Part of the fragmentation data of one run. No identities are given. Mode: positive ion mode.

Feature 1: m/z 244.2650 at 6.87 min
131.000 <12%>
132.066 <9%>
140.145 <6%>
160.119 <6%>
171.056 <6%>
184.987 <5%>
185.062 <5%>
189.057 <15%>
190.062 <7%>
198.964 <9%>
231.095 <6%>
244.262 <100%>

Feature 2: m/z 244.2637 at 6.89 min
95.012 <8%>
123.035 <9%>
124.106 <5%>
131.002 <6%>
131.051 <8%>
149.010 <7%>
165.134 <7%>
189.037 <3%>
193.047 <4%>
198.992 <8%>
201.040 <5%>
203.105 <5%>
204.080 <10%>
208.069 <8%>
212.072 <4%>
218.028 <7%>
244.265 <100%>

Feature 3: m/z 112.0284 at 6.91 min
75.010 <2%>
84.017 <8%>
85.020 <3%>
88.025 <2%>
90.014 <3%>
93.021 <22%>
97.028 <3%>
99.019 <19%>
100.031 <2%>
101.011 <2%>
102.027 <5%>
103.024 <3%>
106.013 <2%>
107.021 <2%>
109.017 <2%>
112.029 <100%>

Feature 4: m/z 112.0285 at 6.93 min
86.971 <1%>
88.002 <3%>
88.031 <3%>
90.016 <3%>
93.019 <12%>
99.020 <11%>
100.011 <6%>
100.994 <2%>
106.025 <2%>
109.019 <3%>
110.018 <2%>
112.029 <100%>

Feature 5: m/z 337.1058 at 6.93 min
116.990 <11%>
122.997 <8%>
130.997 <15%>
131.085 <9%>
133.067 <7%>
133.088 <9%>
141.074 <5%>
147.121 <6%>
148.973 <7%>
151.016 <11%>
151.086 <7%>
179.004 <9%>
180.102 <7%>
195.020 <4%>
205.971 <9%>
212.009 <5%>
221.032 <7%>
225.037 <11%>
237.061 <9%>
239.039 <13%>
252.140 <8%>
262.995 <10%>
263.044 <9%>
265.004 <5%>
265.996 <8%>
266.092 <10%>
289.075 <9%>
298.279 <6%>
301.977 <7%>
313.004 <12%>
315.143 <8%>
319.340 <7%>
325.948 <12%>
335.158 <5%>
335.219 <33%>
337.108 <100%>

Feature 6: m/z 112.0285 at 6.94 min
75.011 <5%>
75.042 <8%>
79.018 <5%>
84.014 <25%>
88.024 <5%>
90.017 <6%>
93.020 <63%>
96.008 <3%>
97.022 <9%>
99.021 <27%>
100.016 <6%>
106.014 <7%>
107.012 <5%>
108.995 <2%>
112.028 <100%>

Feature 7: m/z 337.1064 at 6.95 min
80.949 <2%>
99.988 <4%>
109.063 <7%>
165.079 <6%>
167.024 <8%>
174.894 <4%>
176.966 <5%>
187.062 <6%>
187.108 <6%>
189.159 <4%>
215.064 <8%>
223.046 <4%>
234.113 <5%>
236.027 <7%>
243.009 <5%>
244.958 <4%>
250.950 <4%>
254.989 <4%>
257.188 <4%>
262.937 <4%>
262.998 <8%>
264.951 <3%>
278.275 <7%>
280.009 <5%>
281.109 <4%>
292.021 <3%>
292.098 <4%>
293.057 <4%>
294.887 <2%>
296.060 <8%>
304.204 <3%>
319.227 <3%>
319.272 <5%>
335.202 <10%>
337.105 <100%>

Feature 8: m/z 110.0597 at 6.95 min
77.082 <42%>
78.000 <21%>
87.004 <100%>
88.002 <22%>
95.019 <25%>
96.010 <50%>
98.015 <23%>
106.014 <22%>
107.021 <31%>
110.059 <79%>

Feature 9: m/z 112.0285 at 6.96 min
75.009 <3%>
80.008 <4%>
84.014 <3%>
93.020 <38%>
97.009 <3%>
97.027 <4%>
97.970 <4%>
99.021 <13%>
100.033 <3%>
108.023 <4%>
112.028 <100%>

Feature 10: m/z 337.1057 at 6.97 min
80.949 <8%>
107.049 <6%>
131.002 <19%>
153.089 <4%>
158.082 <6%>
163.112 <6%>
167.023 <7%>
169.018 <6%>
191.179 <5%>
195.012 <8%>
220.102 <4%>
223.053 <6%>
234.141 <5%>
235.004 <5%>
244.999 <4%>
246.078 <3%>
247.051 <7%>
255.018 <3%>
257.150 <5%>
262.065 <6%>
266.954 <5%>
267.136 <6%>
271.191 <8%>
273.106 <8%>
281.136 <6%>
285.167 <5%>
294.844 <4%>
335.180 <6%>
335.221 <14%>
337.106 <100%>

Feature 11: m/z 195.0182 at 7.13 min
80.946 <26%>
112.991 <22%>
119.002 <27%>
135.007 <31%>
135.044 <100%>
149.012 <26%>
152.133 <16%>
157.046 <49%>
177.117 <21%>

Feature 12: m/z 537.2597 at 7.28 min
80.045 <4%>
107.087 <3%>
109.048 <3%>
119.085 <91%>
120.088 <18%>
123.056 <73%>
126.053 <3%>
133.062 <4%>
135.062 <4%>
135.081 <20%>
136.087 <3%>
139.069 <3%>
147.064 <4%>
184.080 <3%>
244.075 <4%>
249.126 <4%>
279.962 <4%>
281.141 <12%>
349.095 <3%>
371.155 <3%>
384.938 <3%>
389.111 <5%>
390.291 <3%>
397.198 <3%>
410.224 <3%>
415.214 <100%>
416.219 <9%>
417.207 <3%>
418.214 <5%>
438.244 <3%>
439.234 <3%>
445.233 <4%>
452.116 <3%>
454.200 <3%>
455.174 <3%>
493.107 <4%>

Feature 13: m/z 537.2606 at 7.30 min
119.085 <84%>
122.064 <5%>
123.054 <100%>
124.054 <4%>
135.080 <16%>
135.989 <5%>
138.091 <4%>
145.075 <5%>
161.079 <5%>
173.120 <5%>
278.862 <4%>
281.146 <10%>
290.927 <5%>
295.001 <5%>
300.062 <5%>
320.932 <4%>
334.950 <4%>
377.128 <5%>
387.253 <4%>
387.313 <5%>
399.728 <6%>
400.113 <6%>
404.163 <5%>
415.210 <50%>
416.218 <12%>
418.225 <5%>
440.287 <5%>
445.296 <4%>
446.931 <4%>
448.979 <4%>
470.703 <5%>
495.906 <4%>
534.402 <4%>
535.019 <5%>
535.419 <4%>
537.263 <5%>

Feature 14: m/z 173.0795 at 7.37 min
111.022 <12%>
116.968 <7%>
131.929 <18%>
133.931 <11%>
141.032 <19%>
150.014 <20%>
150.128 <8%>
151.013 <6%>
165.009 <8%>
173.077 <100%>

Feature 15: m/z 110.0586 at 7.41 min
82.062 <16%>
87.003 <56%>
96.008 <100%>
97.010 <41%>
97.030 <55%>
98.014 <33%>
110.058 <64%>

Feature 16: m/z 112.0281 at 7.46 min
75.008 <3%>
80.008 <3%>
82.982 <2%>
84.016 <5%>
91.028 <3%>
93.021 <28%>
97.010 <5%>
97.029 <2%>
98.031 <2%>
99.020 <14%>
99.124 <1%>
103.024 <2%>
106.028 <5%>
109.001 <3%>
112.028 <100%>

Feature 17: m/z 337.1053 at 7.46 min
131.004 <4%>
145.098 <5%>
148.994 <2%>
149.013 <8%>
166.970 <4%>
169.020 <7%>
172.108 <6%>
180.981 <4%>
181.157 <3%>
221.002 <4%>
221.036 <4%>
223.956 <4%>
228.972 <3%>
238.886 <4%>
239.028 <4%>
240.941 <2%>
263.002 <11%>
265.041 <3%>
280.037 <5%>
282.903 <4%>
299.997 <6%>
300.997 <3%>
305.134 <4%>
313.804 <3%>
315.319 <3%>
319.226 <3%>
330.172 <3%>
335.019 <6%>
335.173 <6%>
335.217 <17%>
337.104 <100%>

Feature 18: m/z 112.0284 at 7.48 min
75.002 <5%>
84.015 <12%>
84.084 <6%>
88.018 <2%>
93.020 <38%>
97.012 <9%>
98.005 <3%>
99.019 <26%>
100.990 <3%>
102.026 <5%>
103.023 <3%>
106.014 <4%>
107.015 <5%>
107.038 <2%>
109.008 <4%>
110.017 <4%>
112.029 <100%>

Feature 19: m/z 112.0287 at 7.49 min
75.012 <5%>
88.008 <3%>
90.015 <3%>
90.947 <3%>
93.021 <40%>
97.011 <12%>
97.096 <1%>
98.013 <4%>
99.021 <17%>
106.015 <9%>
109.021 <2%>
112.028 <100%>

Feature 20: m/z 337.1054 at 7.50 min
135.077 <6%>
162.971 <7%>
169.019 <4%>
177.160 <7%>
189.162 <5%>
195.118 <5%>
200.027 <6%>
200.112 <4%>
206.075 <6%>
207.973 <5%>
211.012 <4%>
217.035 <4%>
225.164 <6%>
226.063 <5%>
247.047 <5%>
255.076 <6%>
257.005 <5%>
257.129 <6%>
258.970 <4%>
259.726 <4%>
262.911 <5%>
263.004 <15%>
264.013 <5%>
265.310 <8%>
272.875 <4%>
281.983 <6%>
292.009 <5%>
294.023 <7%>
300.718 <9%>
307.210 <4%>
312.044 <4%>
318.935 <6%>
319.282 <4%>
320.237 <5%>
335.225 <47%>
337.105 <100%>

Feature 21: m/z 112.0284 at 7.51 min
75.009 <3%>
84.015 <9%>
85.017 <1%>
88.006 <2%>
88.023 <1%>
90.016 <3%>
90.123 <2%>
93.021 <27%>
97.009 <2%>
98.008 <4%>
99.021 <8%>
100.011 <2%>
103.024 <2%>
106.017 <4%>
109.018 <2%>
109.148 <1%>
110.008 <2%>
112.028 <100%>

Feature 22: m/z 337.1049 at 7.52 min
139.031 <7%>
145.105 <5%>
149.011 <13%>
166.977 <8%>
167.026 <8%>
182.090 <6%>
188.929 <6%>
192.013 <5%>
196.008 <4%>
197.110 <6%>
203.003 <4%>
215.153 <7%>
215.902 <7%>
232.101 <7%>
240.097 <6%>
241.079 <7%>
242.956 <4%>
245.050 <6%>
246.988 <8%>
254.042 <7%>
262.933 <5%>
263.004 <4%>
277.181 <6%>
289.123 <8%>
335.045 <4%>
335.223 <11%>
337.107 <100%>

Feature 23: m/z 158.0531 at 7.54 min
84.017 <9%>
97.023 <10%>
112.028 <100%>
114.972 <8%>
117.049 <14%>
120.943 <4%>
121.032 <6%>
121.139 <9%>
124.041 <7%>
124.995 <8%>
133.970 <8%>

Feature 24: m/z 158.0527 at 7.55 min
84.016 <13%>
93.023 <9%>
107.948 <7%>
112.029 <100%>
112.990 <8%>
113.025 <10%>
121.033 <24%>
131.860 <5%>
147.033 <12%>

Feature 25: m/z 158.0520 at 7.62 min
77.002 <5%>
112.029 <100%>
113.034 <9%>
121.034 <29%>
133.972 <6%>
134.977 <7%>
139.092 <5%>
147.031 <6%>
147.051 <10%>
149.015 <21%>
156.034 <9%>

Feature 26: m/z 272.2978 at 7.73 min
126.021 <14%>
133.068 <8%>
133.103 <8%>
151.009 <10%>
153.134 <9%>
169.011 <10%>
169.061 <17%>
173.135 <9%>
176.971 <11%>
182.938 <7%>
195.008 <14%>
199.012 <9%>
206.064 <8%>
206.199 <5%>
228.103 <6%>
235.017 <10%>
239.040 <7%>
250.818 <6%>
265.180 <9%>
272.298 <100%>

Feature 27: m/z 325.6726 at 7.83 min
81.071 <9%>
86.098 <9%>
125.000 <36%>
162.929 <8%>
163.018 <10%>
164.117 <9%>
165.059 <10%>
166.062 <10%>
166.822 <12%>
177.003 <14%>
184.073 <54%>
192.957 <10%>
198.970 <24%>
209.118 <11%>
213.062 <13%>
214.942 <9%>
217.073 <15%>
232.966 <8%>
240.103 <81%>
244.853 <11%>
252.094 <12%>
253.084 <8%>
257.143 <11%>
258.957 <17%>
273.017 <10%>
279.091 <8%>
280.147 <100%>
283.298 <10%>
303.137 <7%>
309.665 <9%>
319.162 <12%>

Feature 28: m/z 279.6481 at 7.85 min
86.095 <72%>
95.082 <20%>
104.108 <24%>
105.109 <24%>
112.988 <24%>
125.001 <57%>
136.933 <31%>
137.028 <14%>
138.928 <20%>
160.038 <14%>
167.045 <20%>
172.954 <22%>
184.071 <75%>
195.020 <14%>
200.978 <14%>
205.989 <20%>
213.957 <15%>
222.024 <15%>
240.102 <100%>
242.099 <18%>
245.931 <23%>
246.269 <24%>
258.970 <16%>
273.011 <16%>
273.184 <14%>

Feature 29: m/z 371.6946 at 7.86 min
84.042 <16%>
109.105 <17%>
154.940 <27%>
166.062 <23%>
169.104 <14%>
172.953 <17%>
184.076 <56%>
184.128 <22%>
216.983 <20%>
236.984 <14%>
239.084 <24%>
240.099 <23%>
241.106 <14%>
253.002 <18%>
253.105 <25%>
260.984 <13%>
278.912 <15%>
279.206 <11%>
280.148 <64%>
281.119 <15%>
287.105 <19%>
289.918 <13%>
308.078 <12%>
308.966 <14%>
314.085 <16%>
319.204 <13%>
321.164 <17%>
322.127 <25%>
325.674 <100%>
326.171 <46%>
337.202 <99%>
337.291 <18%>
348.199 <13%>
354.187 <19%>
355.217 <40%>
359.022 <14%>

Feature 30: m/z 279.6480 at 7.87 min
77.961 <17%>
95.084 <12%>
104.104 <16%>
111.063 <14%>
124.962 <12%>
124.999 <20%>
133.067 <18%>
135.922 <15%>
141.019 <18%>
147.116 <13%>
157.006 <12%>
164.990 <10%>
167.040 <31%>
172.949 <12%>
173.050 <12%>
178.052 <16%>
178.076 <11%>
180.959 <13%>
184.072 <100%>
201.031 <12%>
201.926 <9%>
210.967 <12%>
212.069 <16%>
216.962 <12%>
217.988 <21%>
220.989 <10%>
221.039 <14%>
223.046 <23%>
223.092 <12%>
233.142 <12%>
239.048 <19%>
240.037 <10%>
240.105 <48%>
257.108 <9%>

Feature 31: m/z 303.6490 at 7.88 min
86.097 <39%>
93.068 <18%>
104.103 <22%>
112.989 <24%>
123.019 <21%>
124.997 <19%>
139.000 <19%>
139.035 <36%>
154.943 <41%>
172.952 <14%>
180.963 <39%>
181.026 <18%>
181.960 <16%>
184.073 <38%>
190.045 <18%>
198.076 <19%>
199.979 <35%>
205.043 <17%>
212.992 <15%>
216.980 <27%>
217.983 <14%>
228.979 <17%>
230.985 <17%>
237.003 <18%>
240.101 <100%>
241.112 <26%>
246.982 <14%>
247.137 <16%>
270.033 <22%>
277.022 <18%>
281.058 <15%>
285.173 <18%>
287.131 <15%>

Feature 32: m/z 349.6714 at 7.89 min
85.028 <13%>
104.104 <21%>
106.049 <11%>
118.918 <14%>
125.001 <21%>
133.062 <11%>
154.943 <19%>
158.038 <15%>
162.949 <21%>
165.029 <11%>
180.967 <15%>
181.022 <14%>
181.056 <12%>
184.075 <64%>
188.995 <12%>
190.060 <12%>
190.968 <13%>
191.011 <12%>
199.977 <12%>
223.049 <33%>
228.071 <13%>
228.984 <23%>
238.100 <11%>
240.097 <100%>
243.085 <14%>
244.026 <11%>
249.130 <11%>
261.020 <20%>
295.124 <18%>
295.151 <13%>
304.117 <27%>
304.151 <78%>
305.162 <12%>
310.679 <25%>
310.992 <14%>
329.239 <15%>

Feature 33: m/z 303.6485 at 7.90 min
86.091 <20%>
87.102 <12%>
88.039 <13%>
104.110 <15%>
112.995 <15%>
118.921 <9%>
119.015 <9%>
125.001 <23%>
131.003 <21%>
136.919 <10%>
149.012 <16%>
162.948 <15%>
166.061 <9%>
167.043 <11%>
181.027 <34%>
184.075 <32%>
189.060 <9%>
197.066 <11%>
198.971 <12%>
205.013 <14%>
216.983 <10%>
223.071 <12%>
225.033 <9%>
227.056 <12%>
228.979 <11%>
231.070 <9%>
240.100 <100%>
241.106 <10%>
241.256 <12%>
254.974 <9%>
256.997 <11%>
261.059 <9%>
262.916 <10%>
273.055 <12%>
284.317 <12%>
294.088 <10%>

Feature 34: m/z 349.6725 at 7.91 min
86.094 <11%>
99.079 <12%>
106.045 <11%>
112.996 <10%>
118.922 <14%>
136.930 <9%>
142.024 <11%>
154.937 <11%>
160.011 <12%>
161.097 <10%>
164.998 <11%>
178.051 <12%>
181.028 <17%>
183.074 <8%>
184.078 <45%>
202.966 <13%>
206.079 <8%>
207.059 <10%>
216.114 <13%>
224.871 <9%>
234.066 <8%>
240.103 <46%>
246.986 <10%>
255.003 <14%>
259.167 <11%>
285.011 <11%>
289.008 <11%>
295.368 <12%>
303.013 <11%>
303.341 <11%>
304.029 <10%>
304.152 <100%>
304.369 <10%>
304.978 <10%>
305.154 <9%>
313.158 <14%>

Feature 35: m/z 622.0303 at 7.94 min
119.082 <2%>
131.001 <2%>
173.023 <2%>
184.075 <6%>
210.951 <3%>
247.935 <2%>
254.919 <3%>
263.955 <2%>
267.947 <4%>
274.916 <3%>
287.944 <3%>
289.952 <4%>
290.931 <4%>
312.012 <2%>
331.959 <4%>
332.943 <2%>
361.276 <13%>
362.271 <5%>
381.117 <3%>
391.972 <5%>
393.971 <5%>
404.256 <2%>
411.984 <4%>
455.990 <2%>
470.483 <2%>
475.984 <9%>
477.968 <3%>
477.997 <5%>
486.098 <2%>
499.976 <2%>
540.015 <5%>
547.569 <2%>
563.338 <3%>
574.241 <3%>
618.845 <2%>
622.029 <100%>

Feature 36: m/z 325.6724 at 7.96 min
93.027 <10%>
103.003 <15%>
104.102 <10%>
112.994 <23%>
118.833 <9%>
118.891 <10%>
150.039 <11%>
154.942 <14%>
158.036 <12%>
163.960 <11%>
165.036 <14%>
166.039 <10%>
167.039 <17%>
181.026 <9%>
184.077 <42%>
188.912 <10%>
190.960 <10%>
192.957 <14%>
198.973 <13%>
248.002 <10%>
248.988 <9%>
254.005 <13%>
269.070 <11%>
271.143 <11%>
273.161 <10%>
279.277 <14%>
279.831 <13%>
279.876 <13%>
280.151 <100%>
280.346 <14%>
289.114 <13%>
289.154 <77%>
290.175 <20%>
291.138 <12%>
314.067 <14%>
325.671 <27%>

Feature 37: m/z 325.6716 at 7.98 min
104.107 <45%>
118.912 <20%>
136.930 <20%>
138.948 <16%>
152.056 <16%>
178.047 <25%>
184.072 <57%>
185.077 <33%>
198.967 <48%>
210.790 <29%>
210.967 <23%>
215.176 <16%>
216.978 <15%>
228.985 <16%>
236.981 <15%>
240.093 <15%>
250.101 <20%>
253.094 <20%>
254.984 <20%>
265.090 <17%>
271.151 <24%>
279.831 <20%>
279.880 <20%>
280.057 <14%>
280.149 <90%>
286.063 <14%>
289.159 <100%>
291.155 <14%>
300.166 <52%>
306.079 <20%>
314.069 <13%>
319.204 <51%>
320.683 <34%>

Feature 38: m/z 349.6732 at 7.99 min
104.109 <13%>
111.985 <7%>
118.918 <8%>
124.999 <11%>
129.070 <8%>
131.009 <6%>
136.928 <9%>
149.014 <17%>
162.945 <7%>
180.958 <13%>
184.078 <39%>
189.809 <6%>
210.971 <10%>
211.135 <6%>
216.980 <6%>
232.974 <6%>
237.076 <9%>
240.103 <26%>
244.027 <6%>
273.007 <6%>
289.085 <7%>
296.055 <13%>
299.132 <7%>
304.149 <100%>
306.138 <10%>
312.132 <7%>
313.159 <17%>
314.026 <6%>
314.055 <11%>
327.652 <27%>
337.188 <11%>

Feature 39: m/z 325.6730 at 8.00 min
112.993 <63%>
158.033 <38%>
159.056 <52%>
162.943 <25%>
167.022 <20%>
184.079 <34%>
196.978 <27%>
206.945 <20%>
216.941 <22%>
216.986 <27%>
224.152 <20%>
237.118 <29%>
246.993 <34%>
247.079 <18%>
251.047 <32%>
252.146 <37%>
255.910 <38%>
265.141 <23%>
265.968 <28%>
271.143 <23%>
278.127 <23%>
280.158 <61%>
280.924 <23%>
287.128 <24%>
289.015 <19%>
289.157 <100%>
294.083 <22%>
296.025 <29%>
309.222 <32%>
311.187 <20%>

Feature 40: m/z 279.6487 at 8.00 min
85.042 <17%>
86.090 <32%>
104.106 <30%>
110.102 <21%>
118.920 <21%>
121.030 <37%>
121.104 <30%>
123.120 <25%>
146.109 <22%>
149.015 <23%>
158.039 <30%>
180.963 <26%>
181.085 <23%>
184.074 <100%>
184.989 <12%>
190.945 <30%>
192.929 <22%>
192.954 <25%>
198.971 <16%>
205.040 <27%>
228.980 <32%>
231.981 <41%>
237.179 <22%>
246.996 <18%>

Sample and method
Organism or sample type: Mus musculus
MS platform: Bruker impact HD (Q-TOF)
Sample: material: maternal liver; time: embryonic day 17.5
Project: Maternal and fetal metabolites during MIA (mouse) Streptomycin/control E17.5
